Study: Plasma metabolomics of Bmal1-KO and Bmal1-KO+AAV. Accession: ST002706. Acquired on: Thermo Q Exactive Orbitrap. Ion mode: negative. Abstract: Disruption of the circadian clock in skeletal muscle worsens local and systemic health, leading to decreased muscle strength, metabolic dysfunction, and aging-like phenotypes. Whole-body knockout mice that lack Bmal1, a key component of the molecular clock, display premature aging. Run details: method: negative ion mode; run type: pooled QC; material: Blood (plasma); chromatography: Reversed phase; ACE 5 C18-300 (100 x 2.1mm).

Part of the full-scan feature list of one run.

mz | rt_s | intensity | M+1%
174.002 | 662 | 4.4e4 | -
344.978 | 664 | 2.0e4 | -
123.009 | 664 | 2.0e4 | -
285.170 | 664 | 4.5e4 | -
570.076 | 664 | 4.3e4 | -
257.175 | 664 | 3.0e4 | -
197.117 | 664 | 2.9e4 | -
496.071 | 664 | 2.9e4 | -
84.081 | 665 | 1.3e5 | -
502.089 | 665 | 8.5e4 | 14
687.229 | 665 | 3.5e4 | -
314.100 | 665 | 1.5e5 | -
382.088 | 665 | 3.2e4 | -
149.024 | 665 | 2.3e4 | -
290.095 | 665 | 1.2e5 | -
266.115 | 665 | 6.4e4 | -
356.085 | 665 | 6.3e4 | -
98.995 | 665 | 5.7e4 | -
989.524 | 665 | 4.3e4 | -
412.107 | 665 | 3.7e4 | -
545.238 | 665 | 3.4e4 | -
736.397 | 665 | 1.5e5 | 45
344.119 | 665 | 1.1e5 | 32
804.385 | 665 | 4.8e4 | 27
191.019 | 665 | 3.6e4 | -
340.137 | 665 | 2.5e4 | -
987.698 | 665 | 3.8e4 | -
276.145 | 666 | 1.1e5 | -
428.084 | 666 | 1.0e5 | 11
619.243 | 666 | 9.2e4 | -
92.006 | 666 | 7.6e4 | -
376.069 | 666 | 5.0e4 | -
93.007 | 666 | 3.6e4 | -
424.073 | 666 | 3.0e4 | -
872.371 | 666 | 2.6e4 | -
418.280 | 666 | 2.5e4 | -
342.152 | 666 | 1.4e5 | -
156.269 | 666 | 1.3e5 | -
316.120 | 666 | 5.5e4 | -
230.502 | 666 | 4.7e4 | -
394.178 | 666 | 3.6e4 | -
229.772 | 666 | 3.1e4 | -
499.242 | 666 | 2.8e4 | -
314.183 | 666 | 1.4e5 | -
155.861 | 666 | 9.1e4 | -
250.144 | 666 | 2.5e4 | -
440.262 | 666 | 8.6e4 | 22
253.106 | 666 | 2.6e4 | -
638.063 | 666 | 2.5e4 | -
392.192 | 666 | 2.4e4 | -
343.156 | 666 | 2.0e4 | -
185.118 | 667 | 1.3e5 | 12
201.113 | 667 | 6.3e4 | -
183.102 | 667 | 3.9e4 | -
323.108 | 667 | 3.3e4 | -
272.111 | 667 | 2.7e4 | -
297.046 | 668 | 4.1e4 | -
201.149 | 668 | 2.5e4 | -
397.220 | 668 | 8.3e4 | 22
152.978 | 668 | 3.8e4 | -
301.165 | 668 | 2.2e4 | -
209.036 | 669 | 3.6e4 | -
245.139 | 669 | 2.4e4 | 24
207.102 | 670 | 1.4e5 | 13
215.165 | 670 | 5.1e4 | 15
271.116 | 670 | 2.6e4 | -
319.113 | 670 | 3.7e4 | 18
197.963 | 671 | 4.8e4 | -
524.277 | 671 | 3.4e4 | -
146.966 | 671 | 4.5e4 | -
251.092 | 671 | 4.0e4 | -
209.081 | 672 | 2.4e4 | -
588.897 | 672 | 3.4e4 | -
287.186 | 673 | 2.5e4 | -
582.879 | 673 | 2.3e4 | -
256.191 | 674 | 2.1e4 | -
271.155 | 674 | 2.1e4 | -
310.930 | 675 | 5.4e4 | -
183.102 | 675 | 3.0e4 | -
397.220 | 675 | 9.8e4 | 19
241.106 | 675 | 5.2e4 | 12
449.275 | 675 | 2.6e4 | 27
241.144 | 676 | 1.3e5 | 16
283.153 | 676 | 4.0e4 | 15
446.905 | 676 | 3.3e4 | -
201.149 | 676 | 8.3e4 | 12
442.893 | 677 | 2.1e4 | -
452.922 | 677 | 7.2e4 | 9
127.113 | 677 | 2.3e4 | -
172.867 | 678 | 9.5e4 | -
205.839 | 678 | 7.6e4 | -
207.836 | 678 | 6.8e4 | -
197.808 | 678 | 6.1e4 | -
195.811 | 678 | 5.3e4 | -
228.902 | 678 | 4.7e4 | -
197.902 | 678 | 2.0e4 | -
207.931 | 678 | 5.0e4 | -
237.030 | 678 | 3.1e4 | -
235.926 | 678 | 2.2e4 | -
150.947 | 678 | 2.0e4 | -
264.048 | 679 | 1.4e5 | 12
315.046 | 679 | 7.2e4 | 12
291.084 | 679 | 3.0e4 | -
381.131 | 679 | 6.6e4 | 22
231.931 | 679 | 1.8e5 | 8
170.944 | 679 | 1.6e5 | -
182.896 | 679 | 1.6e5 | -
238.931 | 679 | 1.6e5 | -
164.927 | 679 | 1.5e5 | -
132.868 | 679 | 1.4e5 | -
134.865 | 679 | 1.3e5 | -
138.907 | 679 | 1.2e5 | -
152.883 | 679 | 1.1e5 | -
150.886 | 679 | 1.1e5 | -
158.846 | 679 | 1.0e5 | -
306.919 | 679 | 9.0e4 | -
215.032 | 679 | 8.7e4 | -
187.942 | 679 | 8.3e4 | -
228.902 | 679 | 8.0e4 | -
268.800 | 679 | 8.0e4 | -
108.902 | 679 | 8.0e4 | -
258.915 | 679 | 8.0e4 | -
229.915 | 679 | 7.7e4 | -
172.991 | 679 | 7.3e4 | -
347.002 | 679 | 7.1e4 | -
110.899 | 679 | 6.6e4 | -
118.931 | 679 | 6.6e4 | -
230.899 | 679 | 6.4e4 | -
207.051 | 679 | 6.4e4 | -
166.833 | 679 | 6.2e4 | -
174.864 | 679 | 6.2e4 | -
296.890 | 679 | 6.1e4 | -
210.842 | 679 | 6.0e4 | -
80.974 | 679 | 5.8e4 | -
220.871 | 679 | 5.5e4 | -
240.928 | 679 | 5.5e4 | -
218.874 | 679 | 5.4e4 | -
278.829 | 679 | 5.4e4 | -
177.040 | 679 | 5.0e4 | -
248.887 | 679 | 4.9e4 | -
208.845 | 679 | 4.9e4 | -
136.863 | 679 | 4.9e4 | -
166.924 | 679 | 4.8e4 | -
172.941 | 679 | 4.8e4 | -
270.798 | 679 | 4.8e4 | -
326.903 | 679 | 4.7e4 | -
288.858 | 679 | 4.5e4 | -
195.051 | 679 | 4.5e4 | -
286.861 | 679 | 4.5e4 | -
154.898 | 679 | 4.4e4 | -
119.947 | 679 | 4.3e4 | -
161.842 | 679 | 4.3e4 | -
276.832 | 679 | 4.3e4 | -
188.933 | 679 | 4.2e4 | -
266.803 | 679 | 4.2e4 | -
154.880 | 679 | 4.1e4 | -
298.887 | 679 | 4.0e4 | -
96.960 | 679 | 3.9e4 | -
316.874 | 679 | 3.7e4 | -
193.035 | 679 | 3.4e4 | -
195.066 | 679 | 3.4e4 | -
264.934 | 679 | 3.4e4 | -
156.895 | 679 | 3.3e4 | -
130.875 | 679 | 3.3e4 | -
125.873 | 679 | 3.1e4 | -
225.062 | 679 | 3.1e4 | -
221.902 | 679 | 3.0e4 | -
199.805 | 679 | 2.9e4 | -
384.862 | 679 | 2.9e4 | -
304.943 | 679 | 2.8e4 | -
254.905 | 679 | 2.8e4 | -
394.890 | 679 | 2.8e4 | -
120.928 | 679 | 2.7e4 | -
374.906 | 679 | 2.6e4 | -
312.864 | 679 | 2.6e4 | -
217.029 | 679 | 2.6e4 | -
209.833 | 679 | 2.5e4 | -
308.916 | 679 | 2.5e4 | -
244.876 | 679 | 2.4e4 | -
124.007 | 679 | 2.3e4 | -
185.926 | 679 | 2.3e4 | -
212.839 | 679 | 2.3e4 | -
322.892 | 679 | 2.3e4 | -
215.067 | 679 | 2.2e4 | -
302.835 | 679 | 2.2e4 | -
145.941 | 679 | 2.2e4 | -
135.030 | 679 | 2.1e4 | -
299.918 | 679 | 2.0e4 | -
306.940 | 679 | 2.0e4 | -
128.959 | 679 | 1.5e5 | -
148.949 | 679 | 4.3e4 | -
119.035 | 679 | 3.6e4 | -
144.943 | 679 | 2.9e4 | -
232.914 | 679 | 2.6e4 | -
181.087 | 680 | 1.4e5 | 13
96.969 | 680 | 3.8e4 | -
301.165 | 680 | 2.3e4 | -
332.921 | 680 | 2.0e4 | -
285.170 | 681 | 5.8e4 | 18
257.139 | 682 | 7.9e4 | 13
